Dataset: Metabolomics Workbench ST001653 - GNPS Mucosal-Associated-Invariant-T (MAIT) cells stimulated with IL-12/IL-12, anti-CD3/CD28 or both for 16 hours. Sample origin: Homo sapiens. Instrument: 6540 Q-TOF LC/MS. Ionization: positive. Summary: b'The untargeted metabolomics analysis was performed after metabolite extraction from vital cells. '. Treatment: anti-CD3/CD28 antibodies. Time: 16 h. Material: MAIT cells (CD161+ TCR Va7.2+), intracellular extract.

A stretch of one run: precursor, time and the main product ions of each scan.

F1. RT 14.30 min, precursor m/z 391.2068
mz_values = [89.0583, 89.0765, 215.1368, 235.1248, 250.9050, 277.0967, 289.1315, 314.8508, 314.8722, 319.1506, 320.8520, 344.9088, 347.1736, 359.1763, 373.1571, 374.9596, 374.9813, 376.2114, 391.2079]
intensity_values = [71, 11, 69, 21, 35, 80, 31, 37, 8, 21, 17, 48, 30, 58, 27, 33, 18, 25, 100]

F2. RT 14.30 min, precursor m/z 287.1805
mz_values = [80.9455, 81.0692, 84.9600, 91.0766, 112.9872, 117.8950, 137.8412, 156.1003, 219.0618, 227.1403, 227.1700, 272.0930, 287.1841]
intensity_values = [8, 21, 47, 5, 39, 4, 71, 39, 45, 30, 4, 9, 100]

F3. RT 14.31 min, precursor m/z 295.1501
mz_values = [61.8886, 80.9465, 90.9760, 95.0530, 153.1272, 154.0463, 163.0740, 163.1624, 169.9579, 175.8979, 181.0811, 205.1200, 215.1227, 221.1144, 221.1835, 228.2185, 238.0046, 295.1497]
intensity_values = [10, 45, 41, 13, 18, 72, 4, 4, 16, 5, 27, 9, 41, 70, 6, 9, 50, 100]

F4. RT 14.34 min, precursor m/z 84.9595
mz_values = [68.0494]
intensity_values = [100]

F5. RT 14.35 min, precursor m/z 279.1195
mz_values = [72.0697, 80.9470, 81.0293, 93.0695, 97.0623, 97.0888, 109.0656, 139.0352, 139.9734, 149.0710, 149.1290, 152.8997, 159.8960, 178.0575, 190.1285, 217.8653, 220.1300, 222.9515, 224.2833, 228.8705, 279.1184]
intensity_values = [8, 48, 26, 70, 53, 6, 67, 20, 16, 100, 5, 11, 9, 20, 6, 23, 33, 6, 6, 11, 41]

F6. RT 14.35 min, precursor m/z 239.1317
mz_values = [60.0788, 86.0574, 107.0837, 109.0612, 119.0479, 123.0801, 123.1423, 138.0807, 138.1352, 149.1199, 155.1057, 168.8369, 178.0290, 182.1243, 219.8672]
intensity_values = [51, 16, 31, 76, 15, 99, 7, 100, 8, 40, 76, 7, 9, 27, 7]

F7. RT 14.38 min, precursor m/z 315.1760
mz_values = [75.0616, 94.0383, 98.9714, 99.0433, 107.0484, 109.0647, 109.0859, 124.1145, 163.0210, 191.0734, 233.8534, 238.2137, 243.1091, 270.9023, 278.9062, 292.1313, 310.9090, 310.9311]
intensity_values = [15, 27, 100, 87, 61, 58, 6, 75, 16, 24, 60, 90, 61, 74, 8, 56, 29, 10]

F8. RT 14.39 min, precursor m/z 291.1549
mz_values = [83.0474, 85.9255, 85.9349, 143.8436, 150.8664, 165.1872, 175.8575, 175.8979, 202.0313, 216.1739, 216.9970, 233.1110, 233.1591, 291.1540]
intensity_values = [98, 10, 5, 7, 45, 35, 84, 6, 79, 21, 9, 43, 6, 100]

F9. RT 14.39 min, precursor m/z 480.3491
mz_values = [190.9242, 190.9876, 261.1024, 287.2004, 308.8610, 308.9154, 309.1211, 313.7957, 321.1688, 329.1960, 357.8989, 360.0817, 365.6539, 370.7719, 411.2267, 413.3658, 446.8452, 451.2960, 451.3869, 452.5553, 453.0177, 480.3485]
intensity_values = [16, 1, 4, 6, 13, 1, 11, 2, 13, 9, 3, 2, 3, 6, 4, 2, 2, 17, 1, 1, 3, 100]

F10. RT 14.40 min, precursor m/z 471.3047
mz_values = [99.0428, 123.1151, 136.0634, 210.0590, 224.9609, 258.1644, 270.1237, 303.2076, 311.8586, 331.1821, 359.1345, 371.1228, 371.2166, 406.2151, 410.8531, 415.2547, 419.8063, 424.3068, 424.6810, 425.1408, 439.7985, 440.2947, 454.8231, 471.3029]
intensity_values = [25, 19, 8, 14, 5, 6, 12, 6, 13, 10, 6, 8, 31, 12, 25, 4, 2, 16, 11, 4, 6, 7, 10, 100]

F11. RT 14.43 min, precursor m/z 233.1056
mz_values = [102.0985, 134.0934, 135.0088, 139.1760, 144.9070, 144.9458, 157.8950, 194.9241, 233.1048]
intensity_values = [14, 28, 7, 33, 100, 7, 21, 23, 51]

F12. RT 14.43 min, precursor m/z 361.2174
mz_values = [90.9754, 174.0161, 180.9603, 198.1223, 199.1453, 205.0829, 233.0651, 235.8872, 235.9529, 248.8355, 248.8668, 256.8859, 256.9692, 286.8655, 295.8199, 302.2090, 318.6834, 326.0541, 361.2157]
intensity_values = [39, 4, 12, 21, 8, 14, 15, 42, 3, 15, 2, 43, 2, 32, 19, 11, 3, 5, 100]

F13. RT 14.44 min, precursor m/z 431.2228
mz_values = [80.9459, 152.9447, 199.0876, 227.0428, 228.8902, 233.0642, 245.1344, 257.0513, 257.0751, 257.1221, 260.0556, 274.1466, 276.9976, 283.8119, 293.1673, 317.1859, 331.1452, 331.1864, 331.9265, 349.9662, 361.1813, 387.2166, 392.7557, 393.1648, 397.8606, 397.8883, 399.2108, 431.2235]
intensity_values = [4, 9, 1, 1, 5, 8, 2, 13, 6, 1, 9, 8, 4, 12, 13, 3, 10, 2, 6, 2, 18, 4, 1, 3, 2, 1, 9, 100]

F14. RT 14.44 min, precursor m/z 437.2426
mz_values = [80.9462, 128.9511, 134.0896, 207.0985, 219.0677, 245.1467, 251.1217, 252.0705, 263.1196, 263.1400, 269.1346, 283.1111, 306.8521, 320.8421, 321.3430, 325.9787, 337.1604, 337.1929, 353.1512, 362.8534, 363.7847, 369.1497, 376.2227, 377.1935, 379.2097, 395.1087, 420.2387, 437.2445]
intensity_values = [54, 24, 85, 51, 23, 30, 53, 22, 31, 17, 25, 20, 13, 11, 12, 11, 39, 44, 52, 40, 36, 61, 24, 17, 47, 18, 35, 100]

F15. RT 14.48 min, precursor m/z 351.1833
mz_values = [81.0618, 90.9746, 117.0693, 125.0926, 146.9105, 151.0692, 163.0694, 166.9970, 176.0515, 197.8879, 206.1275, 209.1145, 211.0341, 217.0751, 222.1258, 237.2890, 238.1105, 240.8786, 250.1781, 253.1356, 274.0413, 275.7906, 295.1510, 313.9202, 319.1863, 321.2012, 322.1353, 322.1561]
intensity_values = [16, 33, 75, 49, 54, 82, 65, 36, 50, 26, 52, 18, 34, 20, 37, 13, 26, 45, 30, 73, 17, 17, 67, 56, 12, 56, 100, 64]

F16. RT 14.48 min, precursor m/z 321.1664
mz_values = [86.0971, 121.0457, 121.0803, 145.1568, 165.0851, 176.0778, 194.1201, 207.0958, 207.1354, 209.2654, 219.0274, 229.0071, 231.0883, 246.9162, 263.1213, 277.0900, 277.1208, 306.9496, 321.1638]
intensity_values = [87, 86, 7, 7, 47, 97, 12, 99, 9, 12, 10, 17, 12, 38, 73, 22, 5, 6, 100]

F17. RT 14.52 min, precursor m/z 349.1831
mz_values = [83.0846, 91.9614, 95.0837, 138.0986, 139.0212, 151.0338, 167.0649, 167.0876, 193.0800, 213.8571, 247.0695, 247.1028, 266.2708, 289.7950, 323.1790, 333.1702, 349.1824]
intensity_values = [14, 1, 10, 4, 9, 4, 8, 2, 2, 5, 7, 2, 1, 7, 7, 1, 100]

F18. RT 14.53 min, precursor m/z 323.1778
mz_values = [80.9952, 84.0792, 86.0950, 88.9528, 108.0440, 113.0353, 147.1171, 178.0958, 187.8644, 193.0830, 223.0977, 237.8792, 251.1193, 251.1742, 262.1168, 275.1599, 277.0938, 293.1710, 323.1813]
intensity_values = [6, 30, 12, 45, 10, 41, 7, 17, 11, 12, 10, 11, 7, 9, 20, 24, 16, 100, 42]

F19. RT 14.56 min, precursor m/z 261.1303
mz_values = [62.9823, 193.0802, 215.2500, 245.2202, 261.1323]
intensity_values = [11, 1, 4, 1, 100]

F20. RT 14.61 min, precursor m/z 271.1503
mz_values = [71.9508, 88.0760, 128.0688, 128.9538, 156.0463, 156.0825, 156.0970, 164.9311, 172.9305, 172.9666, 215.0101, 215.0743, 227.1004, 236.8414, 271.1465]
intensity_values = [12, 56, 53, 14, 17, 6, 5, 21, 86, 12, 100, 4, 31, 85, 38]

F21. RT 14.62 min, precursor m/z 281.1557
mz_values = [80.9459, 81.0708, 87.9753, 124.0755, 126.9979, 127.0445, 139.0206, 149.0572, 152.0946, 180.9215, 195.8409, 205.1228, 205.1953]
intensity_values = [15, 42, 6, 49, 85, 5, 15, 54, 11, 57, 18, 100, 4]

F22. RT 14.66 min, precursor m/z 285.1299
mz_values = [88.0101, 106.0705, 176.1123, 180.8655, 195.8190, 195.8600, 198.2420, 207.1702, 255.1516, 255.2483, 255.8503, 282.9241, 285.1259]
intensity_values = [11, 10, 20, 13, 30, 6, 3, 59, 16, 4, 15, 8, 100]

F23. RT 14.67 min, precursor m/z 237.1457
mz_values = [80.0225, 80.0686, 80.0750, 80.9778, 89.0591, 90.9751, 95.0480, 160.1077, 180.9924, 193.0513, 211.7583]
intensity_values = [100, 5, 7, 32, 36, 50, 64, 20, 34, 35, 35]

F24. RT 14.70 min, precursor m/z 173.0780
mz_values = [73.9442, 73.9669, 85.9369, 85.9607, 88.0119, 96.9995, 97.9686, 101.9391, 101.9546, 111.0431, 111.0833, 124.9638, 135.0387, 135.0669, 146.0876, 147.0870]
intensity_values = [52, 5, 71, 11, 41, 7, 56, 48, 12, 72, 6, 47, 100, 9, 44, 83]

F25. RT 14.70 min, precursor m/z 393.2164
mz_values = [80.9472, 80.9836, 122.0961, 133.0839, 188.0706, 197.1135, 229.8666, 263.1207, 263.1796, 265.1421, 291.0232, 292.1865, 293.1393, 297.1612, 320.2159, 335.1819, 345.7164, 349.1998, 358.0471, 361.1952, 363.3692, 367.8326, 370.2428, 375.1739, 376.2285, 393.2206]
intensity_values = [40, 2, 21, 13, 2, 2, 3, 21, 2, 7, 9, 8, 14, 6, 25, 9, 10, 7, 4, 12, 2, 2, 3, 10, 5, 100]

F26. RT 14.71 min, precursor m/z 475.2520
mz_values = [89.0557, 110.9396, 144.9408, 179.0643, 179.1013, 179.1243, 206.9517, 219.1368, 263.1197, 283.1111, 300.0944, 300.8543, 302.1161, 302.7466, 302.7746, 309.9558, 314.1774, 333.7000, 339.0141, 369.1464, 396.7359, 416.1887, 421.2199, 430.6687, 457.2529, 468.3292, 472.8575, 475.2505]
intensity_values = [6, 2, 2, 27, 3, 2, 21, 6, 25, 13, 3, 2, 17, 7, 3, 2, 5, 3, 7, 4, 4, 1, 17, 3, 5, 5, 3, 100]

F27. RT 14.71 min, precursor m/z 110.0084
mz_values = [69.8907, 81.9362]
intensity_values = [17, 100]

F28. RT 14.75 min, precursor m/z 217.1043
mz_values = [82.9441, 82.9964, 98.9733, 119.9155, 133.0995, 138.9703, 165.0754, 165.1043, 178.9415, 185.0344, 217.1044]
intensity_values = [100, 5, 60, 6, 38, 41, 40, 5, 71, 6, 62]

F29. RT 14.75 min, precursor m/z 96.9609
mz_values = [62.9627, 65.5277]
intensity_values = [100, 12]

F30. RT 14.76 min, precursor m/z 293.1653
mz_values = [72.0509, 84.9598, 96.9229, 98.0306, 101.0570, 152.8132, 166.8549, 167.1048, 188.9073, 199.0770, 223.0865, 226.9007, 235.1280, 246.7987, 249.1459, 251.1495, 252.1236, 252.1507, 255.2063, 272.9357, 275.1238, 277.1376, 284.9933]
intensity_values = [62, 34, 12, 60, 35, 11, 68, 6, 34, 38, 6, 35, 40, 15, 100, 5, 22, 6, 14, 21, 38, 43, 9]

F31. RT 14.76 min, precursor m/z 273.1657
mz_values = [61.9722, 99.0791, 116.0679, 117.9867, 132.9042, 141.0179, 141.0434, 142.1490, 157.8968, 158.0983, 168.1100, 172.9334, 198.1817, 273.1647]
intensity_values = [41, 60, 22, 15, 56, 34, 5, 54, 70, 34, 27, 43, 100, 42]

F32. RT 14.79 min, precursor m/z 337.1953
mz_values = [65.0138, 80.9454, 80.9866, 116.0042, 121.0594, 122.0674, 123.0424, 123.1172, 138.0635, 149.0227, 150.0474, 151.0714, 183.0996, 225.1000, 250.9102, 269.0689, 305.1718, 307.1506, 319.1479, 319.1866, 321.2069, 337.1985]
intensity_values = [2, 17, 1, 12, 8, 16, 13, 8, 4, 5, 1, 7, 4, 3, 2, 4, 8, 5, 6, 8, 4, 100]

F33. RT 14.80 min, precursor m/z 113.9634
mz_values = [69.0691, 70.0663, 70.0994, 75.0023]
intensity_values = [38, 100, 6, 24]

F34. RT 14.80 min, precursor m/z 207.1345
mz_values = [84.9582, 84.9894, 86.9517, 91.0524, 132.8808, 146.1187, 192.8183]
intensity_values = [100, 5, 69, 49, 18, 21, 9]

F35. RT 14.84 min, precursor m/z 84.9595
mz_values = [63.7023, 63.9273, 63.9522, 67.1306, 76.5348]
intensity_values = [6, 100, 13, 12, 15]

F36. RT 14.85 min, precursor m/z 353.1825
mz_values = [69.0679, 71.0469, 83.0483, 83.0637, 90.9769, 103.0719, 122.0646, 134.9408, 134.9743, 138.0904, 143.1056, 149.0563, 150.0612, 150.0911, 163.0739, 165.0871, 165.1186, 197.1122, 237.1089, 238.9282, 250.9173, 261.8381, 278.9383, 296.2536, 296.9961, 321.2033, 353.1870]
intensity_values = [60, 42, 64, 13, 100, 67, 35, 79, 5, 52, 43, 46, 44, 25, 55, 38, 6, 38, 65, 39, 51, 20, 49, 6, 29, 63, 44]

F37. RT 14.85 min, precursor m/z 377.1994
mz_values = [90.9770, 91.0203, 147.0342, 147.0595, 171.0511, 209.1147, 214.0571, 226.1368, 232.1009, 232.1402, 232.9366, 276.1178, 283.2926, 293.8594, 293.9100, 303.8697, 319.1871, 320.8680, 322.0857, 322.1693, 346.2330, 361.1916]
intensity_values = [100, 5, 23, 5, 7, 70, 24, 5, 31, 4, 7, 33, 6, 8, 8, 14, 50, 16, 17, 48, 16, 18]

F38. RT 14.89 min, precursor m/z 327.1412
mz_values = [89.0982, 95.0469, 95.0859, 95.1110, 121.0601, 123.0415, 123.0784, 123.1032, 123.1237, 128.8508, 133.0653, 136.0552, 159.0807, 160.0356, 179.1001, 197.0743, 201.1545, 232.2622, 237.1111, 265.1382, 265.1687, 282.8363, 297.1649, 307.7692, 310.8777]
intensity_values = [12, 30, 45, 4, 84, 62, 100, 13, 4, 15, 20, 35, 14, 16, 23, 17, 21, 12, 59, 32, 5, 36, 15, 17, 36]

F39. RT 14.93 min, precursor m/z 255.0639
mz_values = [83.0829, 83.1075, 85.0289, 89.0566, 108.0867, 111.1236, 122.0944, 125.0552, 125.9232, 142.9386, 157.9871, 158.9937, 179.0170, 183.0298, 183.1570, 183.1837, 193.0971, 208.1308, 212.2103, 214.0658, 214.0856]
intensity_values = [65, 7, 12, 46, 23, 9, 42, 40, 18, 62, 47, 24, 12, 11, 17, 5, 9, 100, 7, 25, 9]

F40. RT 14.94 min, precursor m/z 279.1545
mz_values = [70.0643, 70.1047, 90.9752, 97.0644, 97.0888, 145.0173, 170.0516, 170.0707, 185.1480, 206.1500, 206.1880, 212.9427, 279.1580]
intensity_values = [87, 4, 63, 100, 14, 61, 44, 13, 12, 99, 15, 87, 96]

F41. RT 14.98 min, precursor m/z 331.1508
mz_values = [136.9218, 138.9160, 159.0864, 250.0532, 253.1794, 314.8632, 331.1496]
intensity_values = [100, 86, 25, 25, 20, 45, 59]

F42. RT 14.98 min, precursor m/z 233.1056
mz_values = [81.0664, 81.0997, 84.0800, 84.1162, 97.9669, 100.9892, 173.1130, 179.9983]
intensity_values = [100, 8, 82, 6, 64, 72, 8, 23]

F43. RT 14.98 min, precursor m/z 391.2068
mz_values = [123.0428, 209.0750, 222.9210, 233.1104, 233.1472, 237.1084, 241.1400, 242.9249, 291.1889, 301.9506, 303.0007, 314.3503, 319.1464, 319.1836, 319.2362, 324.1597, 333.0882, 335.1127, 335.1777, 336.9576, 361.1243, 361.1950, 362.4495, 373.1533, 373.7432, 374.1997, 375.1832, 391.2038]
intensity_values = [12, 19, 14, 63, 8, 31, 22, 36, 31, 30, 28, 8, 38, 100, 10, 7, 82, 52, 85, 34, 9, 24, 15, 72, 17, 19, 29, 64]

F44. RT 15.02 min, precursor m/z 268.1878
mz_values = [80.9440, 90.9767, 95.0854, 112.9870, 113.9766, 135.1147, 136.0601, 150.9118, 152.0791, 155.0368, 183.0779, 189.0214, 189.0835, 194.1552, 202.1030, 213.8886, 221.1378, 222.1038, 225.1846, 232.0555, 236.1625]
intensity_values = [41, 29, 27, 15, 24, 36, 25, 34, 13, 28, 32, 100, 8, 20, 30, 43, 12, 30, 4, 4, 42]

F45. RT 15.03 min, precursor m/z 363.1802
mz_values = [68.9530, 107.0482, 119.0333, 136.0473, 146.0787, 146.1123, 155.0829, 156.0715, 160.9961, 163.0582, 163.1226, 181.0840, 181.1260, 181.1449, 203.0546, 205.8108, 225.0748, 228.9310, 233.0661, 263.0826, 268.0286, 268.8435, 305.1337, 305.1784, 306.0850, 321.1226, 331.1815, 363.1802]
intensity_values = [7, 14, 11, 14, 19, 1, 12, 17, 11, 21, 1, 25, 2, 2, 18, 3, 3, 17, 14, 21, 4, 13, 13, 2, 2, 3, 3, 100]

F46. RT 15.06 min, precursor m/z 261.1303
mz_values = [82.9437, 82.9715, 107.0842, 163.8778, 168.8586, 173.8916, 173.9517, 177.1051, 178.0177, 181.9893, 182.0462, 185.1487, 209.1613, 219.2424, 261.1295]
intensity_values = [18, 2, 3, 1, 6, 2, 4, 2, 2, 18, 1, 8, 2, 3, 100]

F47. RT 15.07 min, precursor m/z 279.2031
mz_values = [82.0151, 84.9593, 84.9988, 90.9742, 123.0395, 123.0706, 123.0846, 142.0824, 142.1176, 150.0888, 169.0991, 169.1537, 221.1081, 221.1379, 261.8533]
intensity_values = [77, 91, 9, 61, 100, 6, 4, 61, 5, 44, 58, 6, 86, 17, 50]

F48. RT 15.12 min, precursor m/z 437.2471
mz_values = [69.0720, 83.0493, 83.0705, 96.9192, 216.9148, 244.8676, 245.0468, 267.1552, 269.9582, 281.2354, 288.6853, 292.6975, 305.1704, 307.1536, 321.1609, 353.1000, 360.7154, 365.3842, 365.7007, 374.1966, 374.2132, 375.8359, 376.7565, 395.2047, 403.1653, 405.1582, 420.0810, 437.2450]
intensity_values = [21, 45, 6, 44, 6, 14, 9, 19, 9, 11, 5, 9, 43, 15, 56, 23, 7, 9, 11, 16, 11, 10, 8, 15, 6, 50, 20, 100]

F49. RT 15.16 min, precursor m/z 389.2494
mz_values = [136.0701, 147.0707, 231.2559, 233.1122, 236.1355, 249.1060, 307.0898, 307.1265, 318.0067, 327.1859, 339.8031, 353.0372, 355.1532, 358.1302, 371.2035, 371.9833, 373.1832, 389.2491]
intensity_values = [1, 1, 1, 5, 1, 5, 6, 1, 2, 3, 2, 1, 5, 2, 7, 2, 1, 100]

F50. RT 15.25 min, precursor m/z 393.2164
mz_values = [79.0539, 86.0587, 104.9478, 122.0535, 167.0640, 191.1011, 209.1150, 225.0489, 233.1178, 237.1098, 247.1224, 249.1505, 253.8453, 268.8839, 269.9560, 290.1407, 298.8000, 302.1033, 303.1168, 319.1837, 334.8352, 337.1935, 345.2032, 361.2223, 363.2078, 375.2086, 378.2236, 393.2203]
intensity_values = [16, 17, 5, 17, 14, 19, 7, 6, 8, 13, 15, 7, 4, 7, 12, 5, 7, 4, 4, 10, 12, 9, 16, 17, 20, 7, 4, 100]

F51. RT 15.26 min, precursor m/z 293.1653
mz_values = [90.9766, 94.0727, 94.0994, 101.0560, 109.0218, 123.0388, 160.1346, 160.1620, 160.1897, 168.0594, 169.0425, 214.0093, 220.0058, 232.1032, 234.9365, 234.9584, 251.1221, 261.1352, 275.1592, 293.1621]
intensity_values = [83, 86, 7, 33, 20, 43, 100, 21, 4, 14, 21, 14, 34, 30, 18, 5, 69, 13, 92, 38]
